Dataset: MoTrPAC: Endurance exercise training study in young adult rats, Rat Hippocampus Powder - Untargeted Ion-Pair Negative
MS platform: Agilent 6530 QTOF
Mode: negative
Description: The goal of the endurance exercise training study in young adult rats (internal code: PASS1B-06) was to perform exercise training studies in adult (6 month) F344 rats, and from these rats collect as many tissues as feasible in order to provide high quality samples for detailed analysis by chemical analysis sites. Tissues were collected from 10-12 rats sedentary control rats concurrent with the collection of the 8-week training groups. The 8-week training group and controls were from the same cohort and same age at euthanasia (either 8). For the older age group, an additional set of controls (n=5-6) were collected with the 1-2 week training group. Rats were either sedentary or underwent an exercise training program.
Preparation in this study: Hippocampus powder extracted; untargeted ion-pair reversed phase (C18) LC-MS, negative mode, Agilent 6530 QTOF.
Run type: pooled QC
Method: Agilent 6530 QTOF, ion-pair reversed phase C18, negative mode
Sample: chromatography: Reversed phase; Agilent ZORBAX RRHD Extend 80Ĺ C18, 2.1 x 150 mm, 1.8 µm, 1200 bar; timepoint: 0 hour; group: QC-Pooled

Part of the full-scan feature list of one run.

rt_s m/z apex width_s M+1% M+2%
802 629.032 1.7e3 41 - -
802 761.048 1.6e3 21 - -
802 943.051 1.2e3 21 - -
802 772.048 1.0e3 10 - -
803 741.041 2.4e3 39 - -
803 697.040 2.2e3 35 - -
803 767.046 2.2e3 40 - -
803 755.044 2.2e3 56 - -
803 777.036 2.0e3 21 - -
803 731.046 2.0e3 7 - -
803 687.029 1.9e3 33 - -
803 797.040 1.9e3 26 - -
803 673.038 1.9e3 47 - -
803 796.043 1.6e3 6 - -
803 925.057 1.4e3 19 - -
803 555.019 1.3e3 24 - -
803 579.022 1.3e3 23 - -
803 596.016 1.3e3 18 - -
803 957.049 1.1e3 12 - -
803 537.342 1.0e3 9 - -
804 705.036 2.0e3 46 - -
804 711.037 1.9e3 19 - -
804 809.040 1.8e3 20 - -
804 899.050 1.6e3 17 - -
804 643.043 1.5e3 9 - -
804 748.030 1.4e3 12 - -
804 909.059 1.3e3 22 - -
804 646.030 1.2e3 25 - -
804 632.030 1.1e3 6 - -
804 511.015 1.1e3 31 - -
804 634.036 1.1e3 14 - -
804 965.083 1.0e3 9 - -
804 662.031 9.9e2 12 - -
805 837.052 2.3e3 37 - -
805 721.042 2.2e3 44 53 -
805 703.041 2.1e3 30 - -
805 783.050 2.1e3 31 - -
805 789.042 2.0e3 14 54 -
805 659.036 2.0e3 55 62 -
805 707.040 1.8e3 35 68 -
805 699.035 1.7e3 38 - -
805 863.051 1.6e3 19 - -
805 873.050 1.6e3 13 - -
805 893.056 1.5e3 7 - -
805 593.021 1.5e3 15 - -
805 609.027 1.2e3 18 - -
805 746.051 1.2e3 7 - -
805 961.076 1.1e3 7 - -
805 941.065 1.0e3 19 - -
805 684.056 1.0e3 9 - -
805 884.053 9.9e2 6 - -
805 505.010 9.8e2 18 - -
806 514.286 2.4e3 6 - -
806 458.240 2.3e3 3 - -
806 709.037 2.3e3 36 - -
806 751.042 2.1e3 39 - -
806 651.026 1.9e3 27 - -
806 717.042 1.8e3 29 - -
806 851.051 1.7e3 34 - -
806 706.052 1.7e3 12 - -
806 601.032 1.6e3 7 - -
806 611.031 1.5e3 38 - -
806 635.023 1.4e3 17 - -
806 891.049 1.4e3 8 - -
806 694.035 1.3e3 22 - -
806 698.046 1.3e3 17 - -
806 890.081 1.1e3 12 - -
807 779.046 2.4e3 29 - -
807 867.056 2.1e3 33 - -
807 833.053 2.1e3 42 - -
807 689.033 2.0e3 26 - -
807 677.031 2.0e3 7 - -
807 685.037 2.0e3 17 - -
807 625.036 1.8e3 8 - -
807 781.046 1.7e3 30 - -
807 639.035 1.6e3 22 - -
807 907.056 1.4e3 23 - -
807 971.063 1.2e3 18 - -
807 621.035 1.2e3 13 - -
807 644.033 1.1e3 15 - -
807 788.047 1.1e3 13 - -
807 963.059 1.0e3 13 - -
808 555.354 3.4e3 6 37 -
808 725.042 2.3e3 19 - -
808 316.921 2.2e3 26 - -
808 841.042 2.2e3 7 - -
808 815.052 2.0e3 26 - -
808 757.046 2.0e3 25 - -
808 703.050 1.7e3 11 - -
808 881.063 1.7e3 24 66 -
808 615.033 1.7e3 18 - -
808 913.061 1.5e3 28 - -
808 877.056 1.5e3 6 - -
808 816.041 1.4e3 22 - -
808 985.007 1.4e3 7 - -
808 599.022 1.3e3 20 - -
808 764.038 1.3e3 5 - -
808 664.031 1.2e3 15 - -
808 951.065 1.1e3 4 - -
808 826.046 1.1e3 10 - -
808 846.048 1.1e3 13 - -
809 821.043 2.4e3 11 - -
809 693.034 2.1e3 23 - -
809 713.033 2.0e3 17 - -
809 827.045 1.9e3 20 - -
809 645.033 1.9e3 45 - -
809 801.044 1.9e3 15 - -
809 823.055 1.8e3 20 - -
809 891.062 1.7e3 18 47 -
809 901.064 1.6e3 29 - -
809 913.071 1.5e3 9 - -
809 684.035 1.4e3 28 - -
809 776.039 1.2e3 17 - -
809 672.037 1.2e3 25 - -
809 591.019 1.1e3 9 - -
809 927.067 1.1e3 11 - -
810 805.048 2.8e3 28 58 -
810 783.042 2.5e3 24 - -
810 729.044 2.2e3 24 - -
810 675.034 1.7e3 29 - -
810 861.057 1.7e3 33 - -
810 724.050 1.5e3 9 - -
810 704.049 1.4e3 16 - -
810 720.051 1.3e3 6 - -
810 636.031 1.2e3 11 - -
810 856.056 1.2e3 30 - -
810 716.032 9.7e2 7 - -
811 241.145 2.8e3 7 - -
811 603.034 2.5e3 9 - -
811 773.031 2.3e3 8 55 -
811 633.036 2.2e3 32 - -
811 753.051 2.1e3 19 - -
811 863.066 2.1e3 11 - -
811 847.054 1.9e3 25 - -
811 681.027 1.8e3 20 - -
811 655.037 1.5e3 11 - -
811 649.019 1.4e3 11 - -
811 724.041 1.4e3 32 - -
811 917.061 1.4e3 43 - -
811 903.057 1.3e3 19 - -
811 923.076 1.2e3 9 - -
811 666.039 1.1e3 15 - -
811 710.036 1.1e3 5 - -
811 922.069 1.1e3 10 - -
812 326.122 2.6e3 7 - -
812 683.034 2.4e3 45 - -
812 785.048 2.3e3 50 - -
812 841.053 2.2e3 24 - -
812 942.948 2.0e3 7 - -
812 857.973 1.7e3 6 - -
812 899.063 1.6e3 19 - -
812 905.062 1.6e3 14 - -
812 411.100 1.4e3 7 - -
812 518.058 1.4e3 7 - -
812 728.037 1.4e3 27 - -
812 915.057 1.3e3 34 - -
812 1197.878 1.3e3 9 - -
812 764.049 1.3e3 17 - -
812 605.022 1.2e3 13 - -
812 790.063 1.2e3 5 - -
812 939.077 1.2e3 9 - -
812 808.035 1.2e3 11 - -
812 597.042 1.1e3 13 - -
812 433.082 9.7e2 9 - -
813 688.027 2.3e3 13 - -
813 761.045 2.2e3 14 - -
813 739.040 2.2e3 44 - -
813 835.054 2.1e3 27 - -
813 817.049 2.0e3 33 - -
813 746.037 2.0e3 12 - -
813 775.048 1.9e3 27 - -
813 813.048 1.8e3 13 - -
813 587.014 1.7e3 28 - -
813 738.047 1.5e3 40 - -
813 1112.901 1.4e3 7 - -
813 597.018 1.3e3 20 - -
813 768.043 1.2e3 7 - -
813 830.054 1.2e3 11 - -
813 943.062 1.2e3 8 - -
813 617.026 1.0e3 18 - -
814 849.055 2.1e3 26 - -
814 821.056 2.0e3 8 - -
814 731.037 2.0e3 18 - -
814 769.046 2.0e3 36 58 -
814 883.058 1.7e3 38 - -
814 895.059 1.7e3 15 - -
814 754.043 1.6e3 17 - -
814 653.039 1.5e3 8 - -
814 510.130 1.5e3 4 - -
814 893.047 1.4e3 8 - -
814 730.038 1.3e3 12 - -
814 625.028 1.2e3 13 - -
814 650.027 1.1e3 27 - -
814 652.033 1.1e3 19 - -
814 664.041 1.1e3 7 - -
814 617.084 1.1e3 6 - -
814 844.063 1.0e3 22 - -
814 682.028 9.9e2 7 - -
815 765.042 2.7e3 41 - -
815 797.052 2.2e3 20 - -
815 695.034 2.2e3 50 - -
815 839.048 2.1e3 30 56 -
815 743.042 2.1e3 47 - -
815 799.045 2.1e3 39 - -
815 665.036 2.0e3 49 - -
815 763.041 1.9e3 19 - -
815 702.059 1.7e3 9 - -
815 796.050 1.7e3 11 - -
815 859.058 1.6e3 18 - -
815 838.058 1.4e3 28 - -
815 740.056 1.3e3 7 - -
815 710.049 1.2e3 16 - -
815 636.022 1.2e3 8 - -
815 642.042 1.1e3 7 - -
815 906.070 1.1e3 20 - -
815 756.050 1.1e3 7 - -
815 532.114 1.0e3 9 - -
815 939.054 1.0e3 25 - -
816 787.048 2.6e3 33 52 109
816 793.046 2.3e3 42 - -
816 777.050 2.3e3 18 - -
816 745.034 2.2e3 20 - -
816 807.046 2.1e3 46 - -
816 723.039 2.0e3 19 - -
816 869.057 1.9e3 52 50 -
816 735.046 1.7e3 42 - -
816 853.047 1.7e3 25 - -
816 848.055 1.5e3 17 - -
816 750.054 1.4e3 13 - -
816 832.052 1.4e3 17 - -
816 780.058 1.4e3 13 - -
816 919.055 1.3e3 14 - -
816 921.059 1.1e3 9 - -
817 727.043 2.5e3 31 - -
817 745.043 2.4e3 34 - -
817 819.049 2.4e3 39 - -
817 701.032 2.4e3 22 - -
817 803.050 2.3e3 29 - -
817 847.063 1.7e3 11 - -
817 679.028 1.7e3 11 - -
817 593.028 1.4e3 16 - -
817 877.062 1.4e3 23 - -
817 601.024 1.4e3 10 - -
817 852.064 1.3e3 19 - -
817 692.046 1.3e3 29 - -
817 872.053 1.2e3 23 - -
817 700.033 1.2e3 11 - -
818 448.174 4.7e3 6 - -
818 445.199 2.8e3 7 - -
818 791.042 2.3e3 50 - -
818 733.035 2.3e3 29 58 -
818 821.046 2.1e3 6 - -
818 683.025 2.0e3 16 - -
818 637.024 1.8e3 32 - -
818 887.055 1.8e3 43 58 88
818 737.036 1.7e3 25 - -
818 854.047 1.5e3 12 - -
818 656.054 1.1e3 11 - -
818 762.049 1.1e3 9 - -
818 916.068 1.1e3 35 - -
818 698.027 1.1e3 9 - -
819 811.047 2.2e3 46 - -
819 757.041 2.2e3 17 - -
819 843.054 2.0e3 27 - -
819 784.048 1.7e3 9 - -
819 766.053 1.6e3 21 - -
819 798.054 1.6e3 51 - -
819 846.070 1.3e3 6 - -
819 696.042 1.1e3 9 - -
819 938.068 1.1e3 14 - -
820 362.159 3.8e3 7 - -
820 1166.695 2.9e3 13 - -
820 759.042 2.3e3 31 76 -
820 831.057 2.1e3 26 - -
820 829.050 2.0e3 44 - -
820 822.056 1.9e3 39 - -
820 873.057 1.8e3 23 - -
820 722.034 1.8e3 5 - -
820 814.062 1.7e3 13 - -
820 875.057 1.6e3 36 - -
820 778.046 1.5e3 36 - -
820 774.052 1.5e3 21 - -
820 569.022 1.3e3 24 - -
820 742.047 1.3e3 28 - -
820 816.062 1.3e3 11 - -
820 910.061 1.2e3 22 - -
820 690.036 1.2e3 22 - -
820 878.070 1.2e3 20 - -
820 844.071 1.2e3 15 - -
820 702.049 1.2e3 8 - -
820 904.061 1.2e3 29 - -
820 935.081 1.1e3 8 - -
820 676.051 1.1e3 7 - -
820 929.066 1.1e3 14 - -
820 927.055 1.0e3 13 - -
820 632.022 9.8e2 13 - -
821 277.181 2.7e3 6 - -
821 823.051 2.5e3 23 69 77
821 751.037 2.2e3 16 - -
821 729.036 2.1e3 23 - -
821 781.044 2.1e3 23 66 -
821 801.050 2.0e3 22 75 -
821 709.038 2.0e3 16 - -
821 673.023 1.9e3 18 - -
821 865.062 1.7e3 21 - -
821 430.292 1.6e3 4 - -
821 804.057 1.6e3 31 - -
821 903.070 1.5e3 24 - -
821 818.052 1.4e3 28 - -
821 740.041 1.4e3 30 - -
821 834.061 1.4e3 7 - -
821 732.053 1.4e3 8 - -
821 744.052 1.4e3 23 - -
821 752.050 1.3e3 38 - -
821 1122.999 1.3e3 46 - -
821 720.036 1.3e3 22 - -
821 672.050 1.2e3 11 - -
821 387.027 1.2e3 6 - -
821 754.055 1.1e3 15 - -
822 797.046 2.1e3 12 - -
822 715.034 1.9e3 23 - -
822 855.059 1.9e3 19 - -
822 647.026 1.9e3 5 - -
822 777.037 1.8e3 11 - -
822 746.052 1.4e3 8 - -
822 897.060 1.4e3 9 - -
822 667.026 1.4e3 7 - -
822 882.063 1.3e3 25 - -
822 613.017 1.2e3 9 - -
822 658.037 1.1e3 20 - -
822 905.071 1.1e3 18 - -
823 771.047 2.0e3 18 70 -
823 827.051 2.0e3 13 - -
823 659.023 1.9e3 10 - -
823 687.040 1.9e3 7 - -
823 756.054 1.5e3 21 - -
823 657.022 1.5e3 12 - -
823 359.184 1.4e3 10 - -
823 853.062 1.4e3 10 - -
823 879.065 1.3e3 11 - -
823 810.060 1.3e3 28 - -
823 808.049 1.3e3 36 - -
823 444.162 1.2e3 5 - -
823 971.041 1.1e3 8 - -
823 625.020 1.0e3 11 - -
823 613.030 9.9e2 9 - -
824 791.051 2.0e3 8 69 -
824 789.045 1.9e3 18 - -
824 857.053 1.8e3 23 - -
824 706.050 1.5e3 12 - -
824 886.074 1.3e3 23 - -
824 770.068 1.2e3 16 - -
824 611.012 1.1e3 12 - -
825 757.525 3.4e3 6 51 -
825 747.041 2.3e3 43 - -
825 859.048 1.8e3 10 - -
825 786.051 1.6e3 38 - -
825 898.068 1.6e3 12 - -
825 784.059 1.5e3 13 - -
825 762.057 1.3e3 9 - -
825 671.025 1.2e3 10 - -
825 627.022 1.1e3 5 - -
825 881.062 1.0e3 16 - -
825 874.065 1.0e3 7 - -
825 923.072 1.0e3 12 - -
825 704.040 9.8e2 10 - -
826 525.343 3.1e3 7 - -
826 809.045 2.4e3 25 - -
826 995.659 2.3e3 4 - -
826 782.481 2.1e3 7 - -
826 763.034 1.9e3 13 - -
826 793.522 1.6e3 5 - -
826 804.525 1.6e3 5 - -
826 835.567 1.5e3 6 90 -
826 768.054 1.3e3 10 - -
826 885.061 1.2e3 9 - -
826 818.064 1.2e3 16 - -
826 832.068 1.1e3 10 - -
826 896.061 1.1e3 11 - -
826 943.073 1.1e3 5 - -
826 925.647 1.1e3 4 - -
826 912.071 1.0e3 21 - -
826 915.050 9.9e2 10 - -
826 920.068 9.7e2 33 - -
827 813.037 1.9e3 7 - -
827 905.051 1.5e3 15 - -
827 567.389 1.4e3 5 - -
827 732.042 1.4e3 8 - -
827 934.056 1.2e3 24 64 -
827 846.060 1.2e3 15 - -
827 750.036 1.1e3 4 - -
827 890.076 1.0e3 12 - -
827 712.413 1.0e3 8 - -
828 741.036 1.8e3 15 - -
828 834.058 1.8e3 14 - -
828 775.042 1.7e3 13 - -
828 796.495 1.7e3 7 68 -
828 758.045 1.5e3 36 - -
828 827.040 1.3e3 18 - -
828 864.079 1.2e3 17 - -
